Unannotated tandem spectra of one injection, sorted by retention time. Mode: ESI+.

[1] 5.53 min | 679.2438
365.133|1.000
337.105|0.616
366.141|0.229
338.108|0.134
365.093|0.073
365.226|0.067
676.378|0.061
367.140|0.053
133.097|0.045
261.130|0.045
660.042|0.045
191.145|0.041
318.127|0.041
173.133|0.040

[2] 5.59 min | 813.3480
813.351|1.000
210.143|0.150
157.096|0.146
185.121|0.140
141.071|0.134
183.118|0.134
135.077|0.127
573.260|0.121
131.080|0.118
514.258|0.118
453.224|0.102
184.068|0.099
196.116|0.099
633.303|0.096

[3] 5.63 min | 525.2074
525.209|1.000
207.143|0.055
507.327|0.050
365.126|0.048
428.759|0.047
459.338|0.047
498.989|0.045
147.081|0.043
508.373|0.043
105.033|0.042
157.084|0.042
222.132|0.042
285.153|0.042
211.169|0.040

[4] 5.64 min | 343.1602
163.075|1.000
105.032|0.607
164.077|0.248
106.038|0.138
111.044|0.079
211.171|0.079
267.016|0.079
307.222|0.079
107.036|0.076
147.066|0.076
206.125|0.076
310.195|0.076
98.983|0.072
281.108|0.069

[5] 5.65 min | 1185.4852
1185.488|1.000
117.071|0.195
1066.467|0.183
1181.545|0.183
945.432|0.179
1005.434|0.179
1065.448|0.163
183.113|0.156
946.409|0.144
221.134|0.140
1125.476|0.140
705.321|0.128
825.368|0.128
444.252|0.121

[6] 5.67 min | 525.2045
525.209|1.000
159.117|0.083
473.344|0.072
139.109|0.063
489.361|0.063
107.082|0.057
163.078|0.057
338.242|0.057
398.193|0.057
523.329|0.057
175.146|0.055
223.155|0.055
287.087|0.055
347.143|0.055

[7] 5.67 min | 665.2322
351.118|1.000
337.104|0.549
352.121|0.351
366.144|0.273
365.132|0.250
338.106|0.112
353.126|0.098
457.281|0.095
663.289|0.078
105.035|0.075
177.111|0.075
199.098|0.075
549.401|0.072
209.162|0.069

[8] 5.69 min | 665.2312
351.118|1.000
337.103|0.596
352.118|0.191
365.134|0.146
338.103|0.115
663.344|0.097
147.106|0.081
545.373|0.070
224.140|0.065
147.126|0.063
351.216|0.063
229.090|0.061
113.022|0.058
287.134|0.056

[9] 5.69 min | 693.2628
365.134|1.000
351.117|0.470
352.126|0.323
366.139|0.189
286.292|0.073
335.210|0.063
345.167|0.063
470.328|0.063
518.269|0.063
109.106|0.060
184.111|0.060
261.181|0.060
333.652|0.060
669.232|0.060

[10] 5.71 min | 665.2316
351.117|1.000
337.102|0.886
352.122|0.184
338.107|0.099
366.144|0.061
93.069|0.059
365.134|0.059
119.082|0.053
339.115|0.051
663.331|0.051
663.431|0.051
112.089|0.049
117.071|0.049
512.802|0.049

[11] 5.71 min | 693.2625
351.117|1.000
365.135|0.762
352.121|0.227
366.137|0.211
691.418|0.121
688.340|0.117
691.362|0.113
121.109|0.105
149.025|0.105
311.158|0.105
337.009|0.105
391.430|0.105
503.298|0.105
313.182|0.102

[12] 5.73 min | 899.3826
899.388|1.000
599.277|0.170
479.235|0.118
277.191|0.113
194.106|0.098
183.114|0.095
293.215|0.093
155.087|0.090
817.383|0.090
131.084|0.080
227.144|0.077
779.323|0.077
896.464|0.077
153.091|0.075

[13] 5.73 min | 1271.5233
1271.529|1.000
1091.472|0.280
1152.483|0.202
1151.483|0.164
1092.465|0.158
911.394|0.150
409.257|0.135
851.380|0.135
1211.510|0.133
219.112|0.115
231.108|0.115
649.352|0.112
1031.429|0.109
117.068|0.107

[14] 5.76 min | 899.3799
899.387|1.000
277.191|0.108
542.067|0.099
181.094|0.093
559.828|0.081
719.305|0.081
133.065|0.075
165.093|0.075
479.243|0.075
778.816|0.075
105.071|0.072
224.145|0.072
505.217|0.072
561.292|0.072

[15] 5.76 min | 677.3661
365.134|1.000
337.103|0.579
338.107|0.302
366.135|0.244
677.367|0.223
333.203|0.119
515.318|0.091
333.993|0.068
387.240|0.068
300.923|0.066
385.205|0.066
641.878|0.066
291.187|0.063
238.068|0.061

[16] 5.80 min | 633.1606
307.093|1.000
349.059|0.450
308.097|0.330
223.132|0.154
227.127|0.146
163.075|0.143
337.099|0.125
393.226|0.121
350.058|0.114
105.031|0.110
327.079|0.099
234.039|0.095
371.186|0.095
630.405|0.095

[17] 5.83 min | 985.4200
985.419|1.000
982.452|0.194
117.071|0.190
565.275|0.182
904.421|0.179
121.101|0.163
143.086|0.163
981.454|0.155
423.245|0.143
671.441|0.143
208.113|0.139
506.259|0.135
983.417|0.131
209.132|0.127

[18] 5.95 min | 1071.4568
1071.464|1.000
891.381|0.122
771.346|0.113
329.229|0.104
831.367|0.104
532.286|0.096
591.282|0.096
711.328|0.096
951.416|0.096
449.279|0.093
1012.429|0.093
832.378|0.087
1011.435|0.087
207.118|0.081

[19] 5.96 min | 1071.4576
1071.461|1.000
1067.504|0.147
389.251|0.108
329.220|0.099
449.264|0.092
951.432|0.092
207.114|0.086
129.067|0.083
651.316|0.083
1066.500|0.079
330.237|0.075
711.334|0.075
259.145|0.073
771.351|0.073

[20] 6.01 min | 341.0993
163.074|1.000
105.034|0.342
164.078|0.146
339.110|0.139
149.059|0.125
106.038|0.057
338.102|0.057
247.203|0.052
98.983|0.050
311.677|0.050
123.044|0.048
188.122|0.048
140.003|0.046
150.063|0.046

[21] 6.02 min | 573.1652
573.172|1.000
365.133|0.120
149.063|0.039
261.111|0.030
383.239|0.028
105.033|0.024
227.130|0.024
337.104|0.023
367.136|0.020
135.121|0.019
233.081|0.019
537.348|0.019
241.072|0.018
366.133|0.018

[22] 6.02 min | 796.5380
796.540|1.000
331.169|0.156
303.228|0.131
179.112|0.127
121.078|0.123
200.126|0.111
141.107|0.107
322.250|0.107
341.160|0.107
107.084|0.102
196.040|0.102
217.144|0.102
223.010|0.102
365.127|0.102

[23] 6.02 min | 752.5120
752.515|1.000
233.187|0.256
735.481|0.247
365.142|0.117
544.255|0.099
234.188|0.096
245.067|0.096
736.473|0.087
737.433|0.084
355.216|0.081
111.039|0.078
153.093|0.078
251.048|0.078
177.127|0.075

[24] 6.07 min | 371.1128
105.032|1.000
163.075|0.853
371.114|0.497
106.036|0.133
164.076|0.073
368.140|0.068
369.112|0.058
191.006|0.046
255.020|0.042
311.058|0.038
272.016|0.037
212.982|0.035
253.012|0.035
262.994|0.035

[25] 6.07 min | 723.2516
381.109|1.000
382.112|0.176
383.110|0.112
163.073|0.040
365.133|0.031
604.214|0.027
184.069|0.023
227.126|0.022
105.033|0.021
380.156|0.020
536.321|0.020

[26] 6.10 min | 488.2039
317.132|1.000
457.173|0.169
318.133|0.132
105.032|0.111
275.079|0.096
385.115|0.075
177.089|0.071
257.068|0.064
281.101|0.043
226.085|0.035
319.128|0.035
339.041|0.035
338.048|0.035
458.175|0.035

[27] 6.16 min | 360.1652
163.075|1.000
105.033|0.277
164.077|0.106
106.035|0.040

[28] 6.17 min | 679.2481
365.135|1.000
337.103|0.372
366.138|0.281
338.106|0.080
337.203|0.032
367.137|0.026
677.418|0.022

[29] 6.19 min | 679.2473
365.134|1.000
337.103|0.441
366.138|0.334
338.109|0.076
677.414|0.046
367.142|0.028
335.126|0.022
677.374|0.022
337.204|0.020
365.231|0.020
367.228|0.020

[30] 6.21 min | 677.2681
365.134|1.000
366.138|0.342
337.105|0.206
338.110|0.041

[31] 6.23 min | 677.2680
365.134|1.000
337.102|0.379
366.139|0.226
674.504|0.151
367.142|0.092
338.106|0.069
675.496|0.052
163.073|0.051
343.148|0.044
133.100|0.038
381.336|0.038
658.468|0.037
675.357|0.033
675.430|0.033

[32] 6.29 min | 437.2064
437.208|1.000
307.137|0.240
297.060|0.106
271.079|0.076
353.124|0.071
253.073|0.070
195.011|0.064
279.051|0.061
235.064|0.057
335.116|0.055
247.064|0.054
222.989|0.048
308.131|0.048
261.045|0.045

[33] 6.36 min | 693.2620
379.151|1.000
337.105|0.764
380.158|0.418
675.441|0.127
691.371|0.122
338.109|0.118
638.412|0.118
117.069|0.105
149.095|0.105
163.114|0.101
339.133|0.101
359.248|0.101
131.068|0.097
476.297|0.097

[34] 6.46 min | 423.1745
423.176|1.000
420.279|0.102
371.214|0.044
419.176|0.030
407.292|0.027
421.276|0.027
322.175|0.026
337.089|0.026
353.199|0.026
293.009|0.025
385.314|0.025
133.085|0.024
235.160|0.024
376.228|0.023

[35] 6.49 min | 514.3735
505.865|1.000
514.375|0.984
512.328|0.280
512.827|0.272
245.138|0.249
506.867|0.214
508.342|0.214
133.082|0.163
508.839|0.163
506.367|0.144
450.341|0.125
406.757|0.109
512.412|0.101
340.214|0.097

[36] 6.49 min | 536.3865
536.392|1.000
530.352|0.331
527.873|0.287
534.341|0.265
530.859|0.149
528.369|0.142
533.398|0.142
521.348|0.127
467.908|0.102
102.069|0.098
145.014|0.095
209.133|0.095
452.237|0.095
501.320|0.091

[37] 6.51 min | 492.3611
492.362|1.000
483.849|0.690
484.348|0.543
486.322|0.472
490.811|0.255
490.306|0.213
392.743|0.176
486.829|0.139
243.148|0.131
487.329|0.118
484.843|0.092
406.251|0.084
102.071|0.081
395.241|0.079

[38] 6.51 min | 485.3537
485.351|1.000
476.840|0.689
133.084|0.556
483.848|0.539
479.318|0.504
477.339|0.483
482.404|0.470
392.751|0.448
483.397|0.379
466.386|0.358
483.349|0.358
384.237|0.345
419.177|0.332
401.166|0.259

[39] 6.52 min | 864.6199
864.621|1.000
847.601|0.129
301.272|0.120
848.598|0.094
862.615|0.094
133.085|0.078
702.264|0.060
445.888|0.058
197.126|0.056
257.247|0.056
861.783|0.056
275.186|0.053
450.298|0.053
733.919|0.053

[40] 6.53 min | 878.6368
878.640|1.000
861.606|0.067
862.611|0.063
537.269|0.057
415.768|0.054
603.366|0.040
624.563|0.036
172.088|0.032
181.212|0.032
289.179|0.032
308.020|0.032
177.118|0.031
213.122|0.031
273.175|0.031

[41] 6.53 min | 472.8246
472.828|1.000
464.314|0.726
461.834|0.702
462.334|0.567
464.818|0.372
177.113|0.344
470.348|0.330
373.210|0.284
371.730|0.209
243.153|0.205
454.348|0.205
370.728|0.200
362.726|0.195
199.121|0.186

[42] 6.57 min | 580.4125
580.415|1.000
572.400|0.238
361.125|0.175
571.897|0.140
574.874|0.106
577.306|0.084
549.874|0.066
572.913|0.066
295.700|0.059
367.336|0.058
163.076|0.056
577.411|0.056
574.379|0.054
105.035|0.053

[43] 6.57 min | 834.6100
834.613|1.000
817.588|0.086
818.580|0.054
184.073|0.046
366.139|0.045
133.082|0.039
337.100|0.039
832.565|0.034
427.145|0.033
542.229|0.032
790.472|0.032
125.132|0.030
193.088|0.030
273.178|0.030

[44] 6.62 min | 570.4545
570.457|1.000
553.428|0.658
554.435|0.165
371.225|0.161
133.085|0.104
177.110|0.087
265.163|0.083
555.431|0.051
221.135|0.048
315.289|0.048
327.200|0.038
271.261|0.036
372.223|0.035
183.211|0.025

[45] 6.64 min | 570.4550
570.457|1.000
553.430|0.716
371.226|0.264
554.434|0.228
177.110|0.163
133.084|0.145
221.138|0.085
183.210|0.072
555.439|0.069
309.187|0.057
265.164|0.056
227.237|0.053
271.263|0.053
283.175|0.048

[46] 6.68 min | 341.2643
341.265|1.000
163.074|0.399
105.033|0.061
205.119|0.045
161.094|0.041
164.080|0.030
321.283|0.030
301.133|0.029
128.894|0.021
323.218|0.021
118.080|0.019
283.182|0.018
307.232|0.018
133.081|0.017

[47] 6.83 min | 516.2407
177.089|1.000
377.194|0.262
105.033|0.135
178.094|0.110
265.164|0.060
453.334|0.049
378.198|0.047
123.045|0.044
375.182|0.042
422.348|0.042
239.152|0.039
323.729|0.037
191.181|0.036
230.056|0.034

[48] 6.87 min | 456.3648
438.356|1.000
233.152|0.270
147.113|0.261
439.359|0.194
376.321|0.180
231.174|0.176
408.337|0.171
378.333|0.162
420.344|0.158
138.092|0.153
437.344|0.149
156.100|0.144
143.069|0.140
402.334|0.140

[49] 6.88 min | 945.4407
945.448|1.000
133.099|0.128
145.097|0.128
201.111|0.112
377.193|0.101
381.239|0.095
745.329|0.095
661.979|0.088
232.042|0.084
396.208|0.084
602.389|0.084
778.436|0.084
355.268|0.081
361.229|0.081

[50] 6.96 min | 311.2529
311.254|1.000
309.128|0.158
149.133|0.058
149.062|0.051
209.150|0.051
111.115|0.049
257.180|0.049
286.030|0.049
297.066|0.049
167.140|0.047
185.167|0.047
193.118|0.047
225.159|0.047
103.074|0.045

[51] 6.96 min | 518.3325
421.350|1.000
422.353|0.261
438.378|0.244
177.089|0.140
516.378|0.108
105.033|0.096
281.240|0.096
239.149|0.094
247.926|0.089
443.344|0.084
439.377|0.076
423.357|0.071
210.112|0.069
231.192|0.067

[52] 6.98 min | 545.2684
545.273|1.000
525.391|0.092
543.340|0.089
161.028|0.078
201.119|0.076
141.088|0.073
337.102|0.073
216.140|0.070
465.377|0.070
508.494|0.070
228.131|0.068
263.238|0.065
283.269|0.065
355.310|0.065

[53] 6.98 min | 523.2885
509.402|1.000
327.202|0.496
443.333|0.465
521.211|0.262
133.085|0.216
221.137|0.204
444.336|0.178
510.412|0.175
177.110|0.122
183.210|0.084
315.289|0.082
472.343|0.063
123.115|0.062
506.394|0.058

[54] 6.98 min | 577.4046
397.344|1.000
575.411|0.965
398.346|0.209
415.355|0.170
577.411|0.157
109.100|0.100
303.181|0.100
495.382|0.097
365.138|0.087
337.111|0.085
245.189|0.075
173.134|0.072
416.357|0.072
285.172|0.070

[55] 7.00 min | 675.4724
365.133|1.000
337.103|0.390
675.474|0.328
366.141|0.119
338.109|0.117
133.082|0.075
659.452|0.073
163.072|0.071
673.383|0.065
360.172|0.060
347.255|0.058
335.183|0.056
361.192|0.056
639.302|0.056

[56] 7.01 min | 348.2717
151.094|1.000
133.087|0.164
333.297|0.138
135.114|0.087
172.133|0.087
298.857|0.087
89.057|0.081
123.119|0.074
155.105|0.074
122.106|0.070
107.082|0.067
109.100|0.067
125.130|0.067
283.095|0.067

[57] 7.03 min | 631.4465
629.234|1.000
261.109|0.312
409.124|0.239
631.444|0.239
507.196|0.130
337.103|0.086
410.131|0.086
262.113|0.066
287.086|0.064
508.202|0.048
468.398|0.035
625.423|0.030
138.091|0.027
243.097|0.024

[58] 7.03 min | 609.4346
609.439|1.000
395.368|0.649
531.385|0.489
163.074|0.259
396.371|0.164
221.119|0.156
600.921|0.140
532.388|0.132
526.429|0.114
333.186|0.112
164.077|0.100
255.207|0.093
105.031|0.087
133.084|0.087

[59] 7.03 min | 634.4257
337.101|1.000
631.952|0.690
634.426|0.594
631.245|0.481
632.438|0.401
631.439|0.374
177.112|0.326
261.110|0.326
338.104|0.209
102.071|0.187
632.252|0.160
138.095|0.150
513.373|0.144
127.146|0.139

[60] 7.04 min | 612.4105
531.386|1.000
612.414|0.853
609.936|0.742
395.367|0.660
609.437|0.602
610.434|0.384
532.385|0.305
396.371|0.278
600.916|0.256
337.099|0.190
133.085|0.147
397.373|0.122
603.400|0.115
601.419|0.113

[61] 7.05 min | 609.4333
531.385|1.000
609.433|0.621
395.363|0.395
532.390|0.249
396.367|0.226
221.117|0.188
527.427|0.177
163.074|0.169
447.381|0.148
526.432|0.140
311.255|0.133
509.403|0.125
177.113|0.106
411.365|0.104

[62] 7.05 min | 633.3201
633.322|1.000
630.239|0.303
513.371|0.225
631.412|0.178
631.244|0.171
239.085|0.103
337.103|0.075
142.937|0.064
453.333|0.062
514.378|0.059
223.090|0.057
629.245|0.057
583.389|0.053
283.114|0.050

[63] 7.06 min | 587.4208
587.423|1.000
578.909|0.204
133.083|0.203
509.405|0.135
579.410|0.100
581.382|0.080
585.405|0.074
311.260|0.071
177.112|0.061
584.480|0.057
585.375|0.057
579.904|0.043
571.389|0.042
257.274|0.039

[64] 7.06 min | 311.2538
311.254|1.000
215.141|0.066
291.744|0.061
111.115|0.056
110.103|0.054
153.125|0.054
235.215|0.054
111.081|0.049
140.074|0.047
143.083|0.047
199.037|0.045
271.253|0.045
309.131|0.040

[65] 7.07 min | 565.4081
565.411|1.000
556.894|0.243
557.401|0.142
133.085|0.103
144.076|0.061
557.895|0.059
559.370|0.054
333.195|0.039
558.403|0.038
177.110|0.036
371.228|0.035
563.735|0.034
450.777|0.030
230.772|0.029

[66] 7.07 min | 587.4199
587.419|1.000
585.475|0.180
133.085|0.162
584.476|0.136
421.236|0.102
578.903|0.089
585.326|0.089
429.365|0.086
509.399|0.084
131.948|0.073
276.157|0.070
327.216|0.070
579.990|0.070
144.076|0.068

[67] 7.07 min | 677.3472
677.351|1.000
365.136|0.624
557.400|0.270
337.103|0.263
366.136|0.182
558.409|0.102
338.101|0.063
239.082|0.054
486.342|0.050
343.151|0.049
283.107|0.045
559.416|0.044
142.938|0.043
577.419|0.040

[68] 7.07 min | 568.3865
565.911|1.000
565.408|0.897
568.388|0.824
559.373|0.344
566.411|0.316
556.894|0.247
557.399|0.226
133.086|0.192
557.900|0.163
559.875|0.154
177.111|0.110
421.234|0.110
333.183|0.093
377.211|0.091

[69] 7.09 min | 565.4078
565.411|1.000
556.894|0.363
557.395|0.206
325.196|0.195
133.085|0.161
559.878|0.150
517.337|0.142
560.377|0.142
557.896|0.139
563.352|0.131
275.173|0.109
559.378|0.109
308.740|0.105
323.207|0.105

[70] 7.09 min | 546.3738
543.899|1.000
546.375|0.968
543.397|0.718
544.400|0.364
535.385|0.359
537.361|0.280
534.885|0.242
133.084|0.148
537.860|0.142
535.886|0.116
177.108|0.090
538.368|0.071
536.382|0.063
333.196|0.061

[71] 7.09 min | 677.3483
365.134|1.000
677.350|0.944
337.103|0.438
366.139|0.290
557.403|0.225
597.453|0.168
338.102|0.119
675.444|0.086
559.406|0.081
239.086|0.076
558.412|0.074
573.377|0.068
577.425|0.065
575.405|0.059

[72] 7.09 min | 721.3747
721.375|1.000
601.430|0.375
602.428|0.162
620.439|0.119
621.442|0.097
365.138|0.076
239.077|0.059
603.440|0.058
265.102|0.053
719.440|0.048
133.092|0.045
359.193|0.044
366.148|0.044
419.176|0.044

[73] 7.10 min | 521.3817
521.384|1.000
512.870|0.437
513.371|0.279
515.348|0.123
513.872|0.109
515.844|0.064
133.086|0.044
514.376|0.044
417.735|0.033
265.165|0.029
516.352|0.024
504.860|0.024
475.303|0.022
414.764|0.022

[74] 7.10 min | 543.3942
543.396|1.000
534.884|0.343
133.085|0.239
535.381|0.226
177.111|0.195
536.393|0.176
510.002|0.151
501.387|0.129
494.838|0.120
177.087|0.110
535.878|0.110
537.362|0.110
333.184|0.097
465.341|0.094

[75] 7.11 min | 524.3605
521.383|1.000
521.883|0.996
524.363|0.967
515.348|0.491
513.373|0.446
512.871|0.399
515.852|0.344
522.386|0.318
513.872|0.207
133.085|0.167
177.110|0.127
516.343|0.102
514.372|0.095
221.136|0.083

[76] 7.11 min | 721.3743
721.377|1.000
601.423|0.439
718.476|0.202
621.433|0.150
557.405|0.146
432.435|0.126
366.128|0.123
719.418|0.119
382.109|0.115
602.430|0.115
641.483|0.111
247.088|0.107
279.132|0.103
142.935|0.099

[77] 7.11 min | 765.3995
765.404|1.000
646.455|0.261
645.454|0.229
664.459|0.200
663.468|0.180
507.407|0.171
665.472|0.171
647.458|0.143
685.512|0.135
119.087|0.127
763.482|0.127
143.083|0.118
653.480|0.110
177.053|0.106

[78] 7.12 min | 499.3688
499.370|1.000
490.857|0.589
491.359|0.322
493.335|0.250
493.836|0.141
491.859|0.130
133.085|0.109
494.334|0.069
392.750|0.067
177.111|0.061
492.363|0.037
102.066|0.034
393.247|0.032
298.165|0.029

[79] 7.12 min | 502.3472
499.872|1.000
499.370|0.983
502.352|0.980
490.856|0.915
493.334|0.757
491.359|0.598
500.372|0.536
493.835|0.526
491.859|0.347
133.086|0.170
494.338|0.162
393.252|0.126
177.112|0.097
285.278|0.097

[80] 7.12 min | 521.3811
521.381|1.000
512.869|0.793
513.375|0.325
515.351|0.274
513.873|0.233
515.856|0.188
415.255|0.140
133.083|0.137
149.098|0.127
475.319|0.127
293.209|0.096
173.078|0.089
330.244|0.089
403.256|0.089

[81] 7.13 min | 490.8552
490.857|1.000
285.275|0.211
133.082|0.200
241.249|0.193
329.310|0.193
489.309|0.175
393.246|0.161
384.233|0.150
482.342|0.143
392.744|0.139
353.227|0.121
395.225|0.121
265.164|0.118
453.334|0.118

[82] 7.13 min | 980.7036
980.708|1.000
883.587|0.085
977.680|0.070
131.086|0.062
166.073|0.062
169.061|0.062
192.091|0.058
432.265|0.052
880.207|0.052
288.145|0.050
625.955|0.050
130.082|0.048
249.164|0.048
386.388|0.048

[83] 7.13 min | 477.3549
468.844|1.000
477.359|0.819
471.320|0.680
469.344|0.435
469.844|0.304
471.824|0.217
370.734|0.128
133.085|0.110
177.111|0.091
460.337|0.078
470.354|0.060
362.720|0.056
254.138|0.050
460.827|0.049

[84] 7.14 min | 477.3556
477.357|1.000
468.844|0.954
469.344|0.695
471.322|0.527
471.823|0.234
469.847|0.211
460.325|0.079
133.085|0.073
373.209|0.071
472.324|0.069
373.710|0.068
362.226|0.058
221.138|0.057
177.111|0.054

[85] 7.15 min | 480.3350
471.320|1.000
480.335|0.865
471.820|0.788
468.843|0.671
477.860|0.514
477.356|0.490
469.344|0.444
469.848|0.300
472.323|0.275
373.213|0.251
478.353|0.170
362.221|0.150
285.277|0.104
289.164|0.094

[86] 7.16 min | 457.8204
457.822|1.000
449.307|0.829
446.830|0.641
447.332|0.367
449.808|0.351
455.346|0.262
455.846|0.191
133.085|0.188
447.833|0.179
351.196|0.174
450.308|0.134
348.722|0.124
340.211|0.115
438.823|0.115

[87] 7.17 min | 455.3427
446.831|1.000
449.308|0.911
455.343|0.766
447.330|0.547
449.809|0.344
133.083|0.276
340.206|0.187
447.829|0.145
177.110|0.128
325.287|0.117
348.720|0.116
448.329|0.107
102.067|0.089
276.149|0.088

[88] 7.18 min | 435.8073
427.297|1.000
427.798|0.640
435.807|0.585
425.320|0.403
424.818|0.379
329.187|0.341
221.138|0.245
433.832|0.230
417.334|0.192
329.689|0.180
428.300|0.180
210.113|0.168
433.331|0.166
177.114|0.144

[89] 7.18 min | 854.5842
854.590|1.000
850.631|0.126
851.639|0.080
155.107|0.037
849.647|0.032
495.700|0.029
851.563|0.025
315.185|0.022
834.610|0.022
273.866|0.021
379.208|0.021
105.031|0.020
219.208|0.020
488.287|0.020

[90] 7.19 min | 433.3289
427.295|1.000
424.817|0.818
427.794|0.559
329.184|0.348
425.318|0.348
318.195|0.300
425.821|0.288
433.331|0.275
221.140|0.204
326.707|0.182
133.084|0.179
416.303|0.163
285.277|0.137
329.688|0.118

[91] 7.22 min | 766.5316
766.536|1.000
762.583|0.120
763.585|0.059
745.547|0.032
746.547|0.026
449.301|0.025
764.594|0.025
227.129|0.021
765.021|0.017
223.141|0.016
763.418|0.016
385.232|0.015
255.090|0.015
469.255|0.015

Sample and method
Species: Homo sapiens
Mass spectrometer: maXis
Study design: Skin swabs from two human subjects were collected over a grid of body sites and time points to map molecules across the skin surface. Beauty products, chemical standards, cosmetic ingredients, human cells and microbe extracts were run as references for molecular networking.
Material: skin swab
Title: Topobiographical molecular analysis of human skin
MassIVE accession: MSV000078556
